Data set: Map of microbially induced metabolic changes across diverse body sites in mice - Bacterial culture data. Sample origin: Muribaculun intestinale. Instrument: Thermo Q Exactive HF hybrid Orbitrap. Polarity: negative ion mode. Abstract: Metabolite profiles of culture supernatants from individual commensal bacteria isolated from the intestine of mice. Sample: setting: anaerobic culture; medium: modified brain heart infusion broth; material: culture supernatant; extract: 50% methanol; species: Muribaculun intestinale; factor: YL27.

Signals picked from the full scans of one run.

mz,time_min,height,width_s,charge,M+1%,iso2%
271.833,0.62,1.7e4,6,-,-,-
198.807,0.62,1.4e4,11,-,-,-
141.001,0.62,1.1e4,7,-,-,-
297.732,0.63,6.3e4,5,1,14,48
295.735,0.63,5.3e4,5,1,13,-
291.784,0.63,2.4e4,5,1,15,93
269.836,0.63,1.5e4,6,-,-,-
230.868,0.64,2.6e4,5,-,-,-
131.944,0.64,2.0e4,8,-,-,-
310.840,0.64,1.9e4,8,-,-,-
156.012,0.64,1.7e4,5,-,-,-
298.855,0.64,1.4e4,4,-,-,-
128.949,0.64,1.0e4,5,-,-,-
249.842,0.64,9.4e3,4,-,-,-
153.868,0.65,5.2e4,10,-,-,-
167.836,0.65,2.6e4,6,-,-,-
171.831,0.65,9.6e3,7,-,-,-
141.019,0.67,6.8e4,2,-,-,-
166.050,0.67,4.6e4,4,1,8,-
123.008,0.67,3.6e4,3,-,-,-
138.019,0.67,2.6e4,3,-,-,-
431.182,0.67,2.2e4,3,-,-,-
159.011,0.67,2.0e4,3,-,-,-
200.092,0.68,7.8e4,4,-,-,-
192.928,0.68,5.6e4,3,-,-,-
100.926,0.68,5.4e4,3,-,-,-
152.035,0.68,4.9e4,2,-,-,-
195.113,0.68,4.9e4,6,1,8,-
146.923,0.68,4.8e4,3,-,-,-
139.944,0.68,3.9e4,3,-,-,-
131.071,0.68,3.3e4,3,-,-,-
184.934,0.68,2.6e4,3,-,-,-
194.923,0.68,2.1e4,3,-,-,-
156.102,0.68,1.8e4,3,-,-,-
148.918,0.68,1.7e4,2,-,-,-
90.933,0.68,1.5e4,3,-,-,-
159.066,0.68,9.5e3,2,-,-,-
140.035,0.69,9.8e4,2,-,-,-
135.894,0.69,7.2e4,4,-,-,-
157.011,0.69,5.4e4,4,-,-,-
84.009,0.69,5.0e4,4,-,-,-
110.035,0.69,4.8e4,4,-,-,-
102.956,0.69,3.7e4,3,-,-,-
193.815,0.69,3.2e4,11,-,-,-
132.900,0.69,3.0e4,5,-,-,-
213.888,0.69,2.7e4,10,-,-,-
84.990,0.69,2.5e4,3,-,-,-
146.927,0.69,2.3e4,7,-,-,-
137.891,0.69,1.9e4,6,-,-,-
191.019,0.69,1.8e4,3,-,-,-
200.128,0.69,1.7e4,3,-,-,-
215.885,0.69,1.6e4,9,-,-,-
73.970,0.69,1.6e4,3,-,-,-
133.014,0.69,1.5e4,3,-,-,-
180.066,0.69,1.4e4,3,-,-,-
169.863,0.69,1.2e4,3,-,-,-
138.055,0.69,1.1e4,3,-,-,-
150.889,0.69,1.1e4,4,-,-,-
92.928,0.69,1.1e4,3,-,-,-
129.055,0.69,1.1e4,12,-,-,-
104.953,0.69,1.1e4,4,-,-,-
318.206,0.69,1.1e4,3,-,-,-
202.881,0.69,1.0e4,4,-,-,-
182.988,0.70,7.5e4,3,-,-,-
201.801,0.70,7.2e4,10,-,-,-
187.097,0.70,5.5e4,3,-,-,-
329.232,0.70,3.9e4,4,1,18,-
100.914,0.70,3.7e4,8,-,-,-
145.050,0.70,3.0e4,3,-,-,-
155.865,0.70,3.0e4,10,-,-,-
141.020,0.70,2.7e4,3,-,-,-
229.097,0.70,2.4e4,4,-,-,-
128.928,0.70,2.3e4,4,-,-,-
115.944,0.70,2.1e4,7,-,-,-
160.841,0.70,2.0e4,10,-,-,-
162.838,0.70,2.0e4,10,-,-,-
149.976,0.70,1.9e4,2,-,-,-
228.993,0.70,1.7e4,4,-,-,-
212.910,0.70,1.7e4,4,-,-,-
255.821,0.70,1.4e4,3,-,-,-
176.071,0.70,1.3e4,3,-,-,-
257.818,0.70,1.3e4,4,-,-,-
261.774,0.70,1.2e4,9,-,-,-
165.020,0.70,1.1e4,4,-,-,-
222.840,0.70,9.6e3,9,-,-,-
340.165,0.70,9.4e3,4,-,-,-
235.819,0.71,1.0e5,4,-,-,-
107.956,0.71,8.1e4,4,-,-,-
273.901,0.71,6.4e4,3,-,-,-
232.824,0.71,4.7e4,4,-,-,-
100.914,0.71,4.7e4,4,-,-,-
253.793,0.71,4.1e4,4,-,-,-
102.937,0.71,4.0e4,4,-,-,-
334.744,0.71,3.7e4,5,1,32,28
100.952,0.71,3.4e4,6,-,-,-
255.790,0.71,3.3e4,3,-,-,-
139.001,0.71,2.8e4,4,-,-,-
100.926,0.71,2.8e4,4,-,-,-
115.897,0.71,2.6e4,8,-,-,-
237.816,0.71,2.5e4,4,-,-,-
